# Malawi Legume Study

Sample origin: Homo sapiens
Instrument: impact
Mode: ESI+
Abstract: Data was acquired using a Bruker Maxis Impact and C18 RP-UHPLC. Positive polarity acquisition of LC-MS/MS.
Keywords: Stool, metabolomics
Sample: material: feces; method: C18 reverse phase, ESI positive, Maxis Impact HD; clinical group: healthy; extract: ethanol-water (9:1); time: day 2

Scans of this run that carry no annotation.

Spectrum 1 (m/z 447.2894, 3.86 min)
'86.100','3'
'131.077','3'
'147.117','3'
'165.091','4'
'188.080','5'
'245.043','4'
'253.187','4'
'254.954','4'
'264.915','4'
'286.052','6'
'291.195','12'
'299.155','3'
'304.045','4'
'307.203','3'
'310.206','6'
'337.109','8'
'356.219','4'
'383.027','4'
'390.978','4'
'393.276','6'
'403.030','7'
'407.125','4'
'408.061','5'
'430.229','4'
'432.052','3'
'444.314','6'
'445.203','10'
'447.293','100'

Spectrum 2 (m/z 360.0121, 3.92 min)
'99.989','5'
'105.033','22'
'135.043','9'
'149.061','8'
'149.080','6'
'150.061','6'
'159.118','5'
'163.075','100'
'164.078','34'
'195.098','6'
'212.924','6'
'220.969','8'
'221.073','5'
'228.106','9'
'231.054','6'
'248.990','6'
'263.945','8'
'268.930','6'
'295.104','6'
'301.096','5'
'302.000','8'
'309.129','6'
'318.164','8'
'327.203','7'
'335.096','5'
'343.142','5'
'350.012','7'
'354.982','7'

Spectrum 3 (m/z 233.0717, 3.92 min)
'83.086','35'
'105.032','100'
'129.067','19'
'163.066','25'
'168.947','18'
'171.037','21'
'173.084','24'
'175.001','18'
'183.115','17'
'186.926','29'
'198.021','32'
'215.022','45'
'215.960','22'
'216.012','15'
'221.074','19'

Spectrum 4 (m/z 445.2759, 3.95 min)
'85.027','45'
'100.114','58'
'122.028','47'
'125.095','49'
'128.069','45'
'149.068','77'
'149.131','51'
'151.109','60'
'165.088','100'
'179.051','58'
'210.082','43'
'235.001','55'
'238.150','55'
'241.017','43'
'245.181','42'
'286.161','74'
'290.978','42'
'291.192','85'
'309.194','51'
'331.049','42'
'366.190','55'
'389.117','74'
'400.095','51'
'407.042','75'
'409.097','58'
'420.153','45'
'425.049','72'
'443.329','64'

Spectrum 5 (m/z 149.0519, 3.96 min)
'85.053','4'
'89.945','5'
'95.049','8'
'105.033','100'
'106.036','26'
'108.988','4'
'124.967','9'
'130.009','4'
'130.083','5'

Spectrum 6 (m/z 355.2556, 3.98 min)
'83.087','71'
'85.061','63'
'91.055','63'
'115.051','76'
'133.105','100'
'145.100','47'
'149.057','50'
'155.081','63'
'157.100','66'
'170.115','95'
'177.123','79'
'196.986','71'
'199.147','74'
'201.169','63'
'214.990','71'
'225.868','100'
'229.135','71'
'233.081','58'
'240.181','74'
'250.941','63'
'256.065','84'
'292.905','60'
'313.062','53'
'319.236','87'
'343.171','74'
'345.027','84'
'353.075','87'
'353.204','71'

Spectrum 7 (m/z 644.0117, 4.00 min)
'149.061','14'
'155.106','10'
'180.011','11'
'188.127','11'
'206.895','7'
'248.083','12'
'267.056','7'
'319.103','10'
'331.148','9'
'334.097','11'
'337.107','19'
'342.973','7'
'345.060','9'
'345.185','8'
'365.141','9'
'409.065','16'
'436.281','8'
'449.111','8'
'498.145','8'
'545.189','8'
'579.202','12'
'595.023','12'
'603.007','12'
'610.922','13'
'619.704','8'
'641.355','9'
'642.363','9'
'644.012','100'

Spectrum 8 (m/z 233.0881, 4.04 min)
'105.032','100'
'135.086','40'
'137.100','43'
'149.082','55'
'151.989','79'
'159.074','62'
'168.995','51'
'173.023','47'
'178.999','36'
'180.996','64'
'201.070','38'
'209.032','51'
'209.110','55'
'215.022','100'
'218.026','92'
'218.059','57'
'224.979','40'
'228.962','34'
'229.947','47'
'229.991','45'

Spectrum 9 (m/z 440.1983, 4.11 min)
'89.059','6'
'96.083','5'
'126.056','5'
'129.042','6'
'145.028','25'
'146.035','5'
'176.936','6'
'177.054','100'
'177.095','7'
'178.057','5'
'197.013','5'
'226.065','5'
'235.112','5'
'244.986','5'
'287.197','5'
'293.052','5'
'302.000','5'
'317.151','8'
'323.089','5'
'328.190','6'
'345.067','5'
'351.096','6'
'353.123','6'
'361.296','5'
'372.092','5'
'390.050','7'
'399.076','14'
'422.269','5'

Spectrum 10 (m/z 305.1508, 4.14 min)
'91.054','8'
'98.978','9'
'109.098','8'
'111.111','8'
'120.077','11'
'121.103','14'
'147.117','7'
'153.017','11'
'158.995','11'
'159.118','17'
'161.134','17'
'177.009','7'
'195.005','7'
'195.129','10'
'197.102','7'
'206.999','7'
'209.008','11'
'227.069','9'
'245.124','12'
'247.173','11'
'252.947','9'
'280.037','14'
'287.119','11'
'296.148','9'
'297.146','10'
'303.048','9'
'303.239','7'
'305.148','100'

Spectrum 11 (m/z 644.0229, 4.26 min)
'149.059','36'
'175.082','24'
'193.038','25'
'249.059','21'
'277.131','32'
'293.216','23'
'312.198','21'
'315.116','25'
'316.125','21'
'330.180','24'
'335.225','21'
'337.103','34'
'338.113','29'
'346.980','23'
'381.310','24'
'417.334','24'
'430.174','21'
'455.405','24'
'475.174','27'
'483.132','24'
'511.979','22'
'515.213','30'
'546.608','28'
'581.028','24'
'601.988','24'
'622.023','28'
'641.002','100'
'642.250','23'

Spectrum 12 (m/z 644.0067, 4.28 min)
'105.033','6'
'149.057','35'
'201.056','5'
'212.948','6'
'214.906','8'
'232.037','6'
'238.062','7'
'276.985','6'
'316.125','6'
'325.059','6'
'337.102','8'
'340.197','7'
'364.962','6'
'374.937','6'
'391.403','6'
'435.349','6'
'435.966','5'
'446.775','6'
'447.132','6'
'480.976','5'
'482.763','9'
'544.652','7'
'575.752','7'
'627.039','8'
'636.616','6'
'640.940','9'
'641.005','15'
'644.010','100'

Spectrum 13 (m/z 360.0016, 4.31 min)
'85.026','4'
'86.095','4'
'95.085','3'
'105.033','21'
'116.079','6'
'119.040','4'
'131.047','5'
'149.061','4'
'163.074','100'
'163.109','5'
'164.036','3'
'164.078','9'
'169.029','5'
'176.092','4'
'190.964','4'
'214.032','5'
'215.078','4'
'217.116','4'
'241.036','6'
'246.938','5'
'294.836','3'
'297.146','4'
'301.110','3'
'306.114','5'
'320.946','4'
'340.243','4'
'349.998','8'
'358.202','4'

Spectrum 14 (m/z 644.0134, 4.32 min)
'112.993','7'
'117.091','6'
'149.059','10'
'163.016','7'
'179.018','9'
'215.013','8'
'237.068','8'
'285.073','7'
'289.128','5'
'333.173','10'
'334.089','9'
'337.104','7'
'338.171','5'
'365.138','6'
'369.164','5'
'371.427','8'
'386.954','8'
'397.333','6'
'399.331','9'
'416.971','6'
'426.144','6'
'520.117','6'
'535.912','6'
'538.012','7'
'560.993','6'
'575.370','7'
'602.018','7'
'644.014','100'

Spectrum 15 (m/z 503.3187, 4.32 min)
'151.111','6'
'197.020','9'
'209.065','8'
'212.141','6'
'213.011','6'
'215.025','9'
'233.139','6'
'242.043','6'
'261.020','8'
'265.939','6'
'288.805','6'
'295.086','7'
'295.885','9'
'303.132','7'
'309.968','7'
'375.147','6'
'381.131','7'
'383.289','7'
'388.200','7'
'398.987','8'
'408.247','7'
'414.225','6'
'424.768','7'
'465.347','6'
'500.398','15'
'501.236','6'
'501.312','8'
'503.315','100'

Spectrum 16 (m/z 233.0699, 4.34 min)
'99.988','57'
'105.039','86'
'140.982','61'
'144.050','51'
'149.090','61'
'163.072','41'
'175.910','33'
'178.972','53'
'182.787','82'
'190.106','49'
'192.016','63'
'193.002','35'
'197.008','61'
'205.071','61'
'211.030','73'
'214.072','37'
'215.019','100'
'215.121','39'
'217.111','51'
'228.968','41'
'230.118','51'

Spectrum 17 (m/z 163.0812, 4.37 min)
'99.023','9'
'105.032','100'
'109.122','7'
'109.955','8'
'121.099','10'
'123.081','14'
'124.045','17'

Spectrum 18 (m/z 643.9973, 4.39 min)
'105.036','34'
'119.085','35'
'124.116','31'
'148.054','41'
'149.062','100'
'167.041','40'
'200.064','36'
'225.096','31'
'248.101','31'
'285.021','31'
'320.045','57'
'322.895','33'
'329.153','52'
'341.132','47'
'349.010','34'
'360.860','36'
'363.026','33'
'366.065','36'
'401.102','39'
'460.195','45'
'506.004','37'
'511.016','33'
'560.846','31'
'567.646','43'
'576.228','36'
'602.017','63'
'639.745','39'
'641.204','40'

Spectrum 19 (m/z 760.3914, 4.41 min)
'127.038','17'
'162.055','100'
'163.058','15'
'190.049','48'
'208.060','46'
'209.065','11'
'244.122','8'
'250.070','6'
'275.694','7'
'297.124','9'
'316.085','6'
'334.096','31'
'352.063','6'
'352.104','70'
'353.107','33'
'355.257','7'
'373.268','6'
'486.152','6'
'524.816','6'
'543.228','6'
'577.018','7'
'583.250','6'
'584.848','7'
'677.351','7'
'724.363','13'
'729.419','8'
'742.335','8'
'742.381','23'

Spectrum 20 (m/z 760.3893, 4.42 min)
'127.038','13'
'134.059','3'
'162.056','45'
'190.048','30'
'194.161','4'
'208.061','37'
'209.062','5'
'210.073','4'
'283.042','4'
'330.987','3'
'334.091','12'
'352.034','4'
'352.101','100'
'353.102','12'
'353.234','6'
'354.111','4'
'355.261','8'
'375.105','5'
'396.201','4'
'396.721','4'
'445.225','7'
'530.556','3'
'595.227','3'
'727.196','4'
'742.379','9'
'743.380','7'
'745.391','4'
'760.390','4'

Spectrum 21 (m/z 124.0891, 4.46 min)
'83.062','6'
'84.959','4'
'108.959','10'
'112.038','12'
'124.086','100'

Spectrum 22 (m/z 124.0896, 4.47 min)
'84.960','7'
'102.948','6'
'113.962','5'
'124.087','100'

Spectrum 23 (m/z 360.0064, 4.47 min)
'105.033','9'
'119.089','5'
'131.001','4'
'134.096','4'
'146.104','5'
'152.917','7'
'161.136','5'
'163.075','100'
'164.077','9'
'165.078','11'
'169.978','5'
'187.145','5'
'195.103','4'
'210.105','4'
'226.030','6'
'234.193','7'
'255.208','4'
'281.103','4'
'295.225','5'
'298.267','7'
'303.124','5'
'305.136','4'
'338.022','5'
'341.249','5'
'346.917','5'
'348.011','5'
'349.004','11'
'358.277','17'

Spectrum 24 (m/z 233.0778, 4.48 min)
'105.027','5'
'116.003','8'
'151.006','5'
'163.038','5'
'165.071','10'
'176.079','7'
'182.023','5'
'190.121','5'
'196.039','8'
'199.099','6'
'199.143','7'
'210.042','7'
'210.959','5'
'214.996','8'
'215.022','15'
'216.006','7'
'219.090','7'
'233.077','100'

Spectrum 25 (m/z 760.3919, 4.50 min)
'127.036','18'
'162.057','100'
'163.058','24'
'186.129','9'
'190.047','85'
'199.141','10'
'208.060','59'
'210.062','10'
'250.068','11'
'334.086','19'
'344.936','10'
'352.105','96'
'353.107','24'
'353.228','10'
'355.261','30'
'374.285','12'
'393.209','10'
'411.114','11'
'445.229','25'
'457.693','10'
'465.248','24'
'465.284','11'
'466.260','9'
'469.752','11'
'483.263','10'
'583.254','17'
'639.289','9'
'757.480','10'

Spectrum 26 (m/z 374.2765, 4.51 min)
'119.085','3'
'131.085','3'
'133.101','3'
'145.101','5'
'159.116','5'
'171.116','3'
'185.131','4'
'199.147','5'
'213.164','6'
'227.143','3'
'227.179','4'
'239.179','9'
'245.152','7'
'254.202','6'
'273.185','4'
'337.253','6'
'355.263','100'
'356.266','29'
'357.269','4'
'374.277','9'

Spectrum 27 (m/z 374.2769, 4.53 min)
'119.086','3'
'145.101','5'
'147.117','3'
'159.116','5'
'185.132','3'
'199.147','6'
'213.164','6'
'227.179','4'
'239.180','9'
'245.153','9'
'254.202','6'
'255.208','3'
'273.185','3'
'337.253','5'
'355.263','100'
'356.266','27'
'357.271','5'
'374.278','9'

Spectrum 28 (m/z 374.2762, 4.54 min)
'145.099','5'
'157.100','3'
'159.116','9'
'171.117','5'
'199.147','5'
'213.163','6'
'227.178','4'
'239.179','10'
'245.153','7'
'247.172','3'
'254.203','6'
'273.184','3'
'337.253','6'
'355.262','100'
'356.266','31'
'357.273','5'
'374.278','9'

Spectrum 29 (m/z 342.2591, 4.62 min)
'94.087','3'
'105.032','12'
'163.076','100'
'164.078','10'
'240.232','13'
'325.260','4'

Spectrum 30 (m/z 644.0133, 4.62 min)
'89.060','7'
'149.055','7'
'151.110','6'
'218.991','6'
'246.979','6'
'255.965','10'
'285.122','6'
'307.945','6'
'316.116','6'
'351.022','7'
'404.075','7'
'407.073','7'
'493.112','6'
'504.294','8'
'514.021','7'
'523.690','8'
'547.269','10'
'578.973','7'
'579.445','9'
'601.054','6'
'602.027','9'
'626.304','7'
'638.996','6'
'640.993','13'
'641.199','8'
'641.250','7'
'641.353','13'
'644.014','100'
